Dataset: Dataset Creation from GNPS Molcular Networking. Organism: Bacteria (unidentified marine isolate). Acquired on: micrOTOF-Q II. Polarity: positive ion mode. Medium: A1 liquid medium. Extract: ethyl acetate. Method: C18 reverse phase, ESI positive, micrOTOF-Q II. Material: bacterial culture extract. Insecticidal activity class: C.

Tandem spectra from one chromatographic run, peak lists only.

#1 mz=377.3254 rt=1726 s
         m/e      rel_int
=========================
    101.0728           78
    105.0780           74
    109.0956          156
    115.0453           74
    130.0552           74
    154.0714           97
    155.1265           82
    251.0431          893
    252.0561          151
    255.2300          999
    256.2277          327
    267.0626           80
    293.2237           95
    311.2704           82
    315.1425           89
    330.2699           84
    335.1570           95
    340.2770          458
    341.2870          320
    357.2203           78
    361.3260          145
    375.2512          212

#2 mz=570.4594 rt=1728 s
         m/e      rel_int
=========================
    117.0877           84
    271.2669          123
    283.1730          101
    290.1716           64
    315.2868          196
    316.2891           80
    327.1930          104
    371.2265          453
    372.2329           64
    411.3648           67
    412.3436          193
    509.4001           68
    528.4308           81
    538.4189          500
    539.3987          181
    553.4292          999
    554.4341          275
    555.4326          118
    556.4321          764
    567.6183          431
    568.6279          281
    570.4584          431

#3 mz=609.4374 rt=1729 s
         m/e      rel_int
=========================
    101.0558          477
    133.0892          375
    135.1136          334
    282.2631          342
    283.1663          408
    285.2716          795
    286.2816          510
    309.1872          999
    309.2845          375
    329.3076          840
    333.1822          485
    336.1679          318
    340.2801          514
    371.2268          285
    371.7849          322
    372.2748          314
    385.2958          355
    503.3078          432
    575.3878          306
    590.4325          318
    594.4498          338
    607.4151          979

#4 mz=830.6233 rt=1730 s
         m/e      rel_int
=========================
    115.0738          151
    242.1558           92
    285.0479           74
    331.2541           89
    350.2455          131
    363.2884           75
    368.2634           80
    380.2780           92
    391.2317           85
    398.1843           75
    421.3177           87
    423.3108          136
    453.2227           97
    473.3441           74
    495.3551          126
    662.3617           75
    698.5107           79
    801.4036           74
    813.5767          108
    814.6184           77
    826.0869           77
    830.6160          999

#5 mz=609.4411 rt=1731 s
         m/e      rel_int
=========================
    133.0910          263
    265.1510          208
    274.1819          288
    283.1667          317
    285.2728          999
    287.1680          342
    297.7322          300
    327.2053          254
    327.7656          240
    329.3027          845
    353.2224          742
    354.2164          194
    397.2387          342
    435.3526          243
    441.2711          502
    487.3168          223
    502.8164          251
    590.3972          277
    591.3589          614
    593.3680          226
    606.4008          371
    607.4117          502

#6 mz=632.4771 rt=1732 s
         m/e      rel_int
=========================
    121.0595           83
    269.1742           90
    287.2309           79
    291.2274          213
    293.1730           70
    305.2448          136
    306.2539           98
    317.2503           80
    331.2496           90
    335.2523          437
    336.2549          105
    337.2039          112
    355.2105          559
    356.2092          173
    481.3458          664
    482.3517          216
    539.3986          163
    613.4345           81
    615.4375          704
    616.4500          286
    617.4393          105
    632.4703          999

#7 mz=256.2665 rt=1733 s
         m/e      rel_int
=========================
     95.0808          500
     97.0928          309
     98.1129          238
    102.0861          999
    117.1106          488
    121.0989          476
    131.0847          404

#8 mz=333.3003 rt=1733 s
         m/e      rel_int
=========================
     95.0767          222
    105.0685          437
    107.0788          320
    109.1003          529
    111.0910          385
    116.0609          222
    117.0657          268
    119.0769          255
    125.1354          340
    127.1045          216
    133.0896          255
    144.1080          366
    255.2394          999
    258.9121          104
    277.2009          176
    289.2762          294
    299.2526          118
    305.1066          248
    308.1150          163
    315.3137          229
    317.2476          209
    331.2256          607

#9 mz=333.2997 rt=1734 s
         m/e      rel_int
=========================
     95.0810          253
     97.0528          302
     98.0957          290
    107.0829          271
    109.1002          475
    112.0839          191
    113.0103           74
    119.0774           55
    135.0123           62
    135.1080          271
    147.1027          265
    255.2463          308
    257.2315          222
    270.1849          265
    286.1204          129
    289.2345          185
    293.1850          426
    300.2592          222
    317.2464          234
    318.2651          197
    331.0717           62
    331.2166          999

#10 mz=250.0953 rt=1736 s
         m/e      rel_int
=========================
     95.0439          289
    102.0435           43
    104.0430          305
    105.0357          999
    108.9671          113
    113.0234           63
    129.0608          116
    130.0418          614
    154.0835          110
    176.0636          106
    177.0757          129
    204.0728          110
    204.1969           80

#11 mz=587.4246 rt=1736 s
         m/e      rel_int
=========================
    133.0812          302
    285.2736          619
    291.2318          580
    292.2295          300
    299.2668          261
    305.2510          458
    309.1919          378
    311.1800          893
    329.3023          549
    331.2585          525
    349.2733          434
    353.2155          352
    355.2130          454
    384.2167          265
    427.3069          775
    437.3201          417
    455.3340          278
    495.3726          460
    547.3503          302
    551.4867          310
    571.4144          999
    572.4129          334

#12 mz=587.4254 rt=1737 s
         m/e      rel_int
=========================
    131.0742          200
    133.0929          203
    265.1559          170
    285.2718          240
    287.2175          255
    291.2297          278
    299.2577          280
    305.2408          342
    311.1852          999
    328.2899          181
    329.3025          295
    331.2698          236
    355.2157          321
    427.3001          384
    437.3195          251
    441.2572          197
    495.3642          239
    525.3955          166
    551.5051          160
    571.4177          679
    572.4048          221
    585.4109          219

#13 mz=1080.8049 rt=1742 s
         m/e      rel_int
=========================
    101.0556           54
    113.0511           51
    115.0725          127
    120.0796           50
    334.2972           53
    349.2679           57
    357.1410          120
    388.7230           52
    403.1913           56
    415.3480           53
    423.3071           71
    458.2258           55
    514.3013           51
    539.3970           63
    568.2745          188
    569.2833           89
    570.3418           53
    580.2574           53
    772.5729           94
    890.4080           59
   1078.6760           78
   1080.7963          999

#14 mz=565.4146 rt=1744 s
         m/e      rel_int
=========================
    133.0885          311
    281.2939          274
    282.2884          241
    285.2832          308
    296.3350          208
    297.2384          195
    298.3474          999
    299.3521          145
    309.1929          197
    310.3073          178
    312.3182          866
    313.3308          274
    314.3378          134
    329.3093          292
    357.1484          741
    397.2313          148
    441.2638          246
    547.3339          162
    562.5659          870
    563.2537          166
    563.3858          138
    563.5710          629

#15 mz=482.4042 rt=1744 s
         m/e      rel_int
=========================
     98.0649           39
    105.0690           65
    133.0842           75
    271.2605           86
    283.1744          476
    284.1847           78
    285.1747           44
    291.1572           35
    310.3156           37
    313.2744           58
    315.2944          163
    316.2818           35
    335.2403           48
    357.1429          112
    361.3098           35
    377.3221           61
    398.1619           37
    449.3221           38
    465.3760          999
    466.3781          173
    480.3675          145
    480.5406          209

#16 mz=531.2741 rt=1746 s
         m/e      rel_int
=========================
    101.0634          123
    110.0605          192
    119.0841          446
    292.2299          134
    296.3253          134
    301.1450          185
    309.2592          164
    311.1848          266
    329.2470          185
    331.2564          162
    357.1455          511
    392.3764          210
    425.3306          150
    433.1479          166
    488.5272          125
    492.5410          238
    496.3325          199
    517.2267          185
    528.3805          359
    528.5231          999
    529.3492          312
    529.5176          708

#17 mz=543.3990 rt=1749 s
         m/e      rel_int
=========================
     91.0487          251
    117.0910          323
    133.0828          999
    265.1673          267
    285.2777          432
    305.2454          744
    309.1846          345
    311.1918          641
    327.2016          434
    329.3034          282
    335.2529          493
    345.2736          296
    353.2113          596
    428.2652          238
    451.3286          238
    503.3039          288
    523.4071          259
    526.3638          384
    527.3923          590
    529.3739          236
    540.5701          265
    541.3495          339

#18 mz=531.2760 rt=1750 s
         m/e      rel_int
=========================
     91.0547          175
     99.0496          193
    104.0693          164
    119.0826          999
    120.0798          203
    133.0685          143
    263.1211          148
    291.2352          337
    307.2681          200
    311.1819          546
    329.1928          134
    357.1441          346
    399.3025          173
    493.3496          198
    495.3110          137
    496.3804          180
    498.3474          191
    511.3727          159
    513.3804          155
    528.5235          908
    529.3665          387
    529.4927          307

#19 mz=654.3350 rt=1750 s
         m/e      rel_int
=========================
    337.0206          211
    393.0853           93
    469.1168           36
    525.1713           40
    581.2422           83
    582.2390           62
    637.3016          999
    638.3098          316
    639.2974           44

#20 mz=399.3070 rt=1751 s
         m/e      rel_int
=========================
     91.0517           11
     96.0481           13
     98.0929           13
     98.9784           16
    107.0834           14
    109.0991           11
    113.0949           11
    273.0321           20
    277.2136           28
    295.2256           41
    310.3063           32
    327.2958           11
    353.2348            9
    357.1434          139
    358.1362           13
    359.1469           11
    359.2415           14
    365.3014           49
    366.3382           11
    371.3570           22
    381.3248           26
    399.3079          999

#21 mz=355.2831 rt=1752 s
         m/e      rel_int
=========================
     99.0881           10
    123.1189            7
    139.0702            7
    140.1026            8
    254.1715            6
    262.1230            7
    278.1062            6
    279.2381            6
    283.1742            6
    286.2745            9
    296.2942           14
    303.2899            8
    319.2888           11
    321.2792           33
    325.3168            7
    337.2123            9
    337.3117            8
    338.2524           10
    339.3089           13
    350.1667            8
    353.2857           35
    355.2798          999

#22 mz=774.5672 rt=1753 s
         m/e      rel_int
=========================
    103.0372          223
    269.1999           46
    307.2665           76
    335.1984           62
    357.1617           60
    367.2531           54
    379.7736           54
    391.2645           59
    415.2363           65
    419.3293           57
    420.3026           54
    493.3495           48
    523.0988           52
    543.2910           90
    560.3452           52
    561.3124          343
    562.3070          127
    616.4619           68
    631.4958           60
    757.5667           46
    761.5634           83
    774.5583          999

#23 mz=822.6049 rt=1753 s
         m/e      rel_int
=========================
     93.0652          186
    101.0614          144
    118.0721          154
    133.0804          287
    267.2807          141
    275.2304          167
    285.1706          138
    291.2247          178
    357.1507          236
    411.7809          167
    423.3090          146
    424.2842          197
    439.2810          189
    449.3133          183
    493.3577          167
    548.4370          220
    552.3430          223
    613.4489          220
    614.4253          282
    806.5603          213
    807.5938          207
    822.6007          999

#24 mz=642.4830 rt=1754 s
         m/e      rel_int
=========================
    103.0362          429
    123.1125          121
    133.0813          149
    269.7118          134
    283.2652          169
    290.1479          164
    309.2333          142
    313.2450          191
    328.7427          156
    358.2516          127
    371.2166          131
    383.2327          158
    400.2563          142
    429.2343          999
    495.4455          158
    496.3808          123
    496.5585          140
    598.5438          123
    622.5040          217
    623.4779          164
    627.4460          247
    640.5403          742

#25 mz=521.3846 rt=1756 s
         m/e      rel_int
=========================
     89.0523          123
    117.0838          226
    121.0990          135
    133.0883          291
    270.0754          438
    283.1707          112
    288.0883          999
    298.3426          163
    300.0924          315
    309.1939          164
    329.3117          192
    330.1321          225
    344.0763          187
    357.1535          109
    397.2415          182
    446.1820          109
    479.4044          112
    481.3306          170
    485.2075          123
    518.3785          165
    518.5776          159
    519.3494          286

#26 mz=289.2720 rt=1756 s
         m/e      rel_int
=========================
     98.9211          253
    106.0777          613
    117.9877          280
    118.0358          493
    133.0597          999
    149.1200          120
    220.9361          453
    230.7718          360
    270.1044          559
    272.2247          440

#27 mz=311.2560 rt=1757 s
         m/e      rel_int
=========================
     95.0771           57
    105.0814           44
    109.0958           82
    113.0480           82
    135.0411          242
    141.1320           55
    257.2222           52
    262.2188           34
    268.2561           81
    272.2928           50
    275.2780           59
    277.2775           54
    279.2324          139
    280.2347          118
    281.2268           74
    293.0887           32
    293.2662           69
    294.2852           67
    295.2314           50
    305.1046           72
    309.1488          764
    311.2546          999

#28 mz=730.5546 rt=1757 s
         m/e      rel_int
=========================
    103.0363          765
    107.0808          196
    117.0840          121
    133.0892          160
    277.7107          179
    306.7238          156
    347.2803          160
    357.1448          188
    367.2636          184
    373.2181          173
    421.3595          150
    459.2998          193
    517.2866          999
    518.2915          233
    583.4390          130
    589.5178          889
    590.5164          209
    711.5219          190
    712.5107          144
    713.5282          437
    727.5808          351
    728.5861          341

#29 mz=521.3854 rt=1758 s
         m/e      rel_int
=========================
     95.0819          112
    105.0679          132
    133.0842          520
    270.0718          999
    270.2445          124
    285.2756          210
    286.2872          126
    288.0903          824
    289.0837          176
    300.0843          201
    327.2011          147
    329.3041          125
    330.1393          174
    344.0828          224
    353.2213          107
    404.1319          214
    459.2857          164
    483.3352          101
    486.3085          124
    503.3055          136
    519.3613          253
    519.5489          162

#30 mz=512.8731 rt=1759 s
         m/e      rel_int
=========================
    107.0821           53
    109.1050           40
    119.0811           57
    268.2812           54
    275.2358           41
    279.1454           65
    283.2591           41
    297.1538           59
    298.1601           55
    303.2778           58
    326.3056           92
    327.2939           48
    353.2614           55
    355.3208           41
    357.3365           51
    371.1642           41
    411.3571           55
    478.3456           44
    498.3024           41
    510.3622           58
    510.5574          999
    511.3427          148
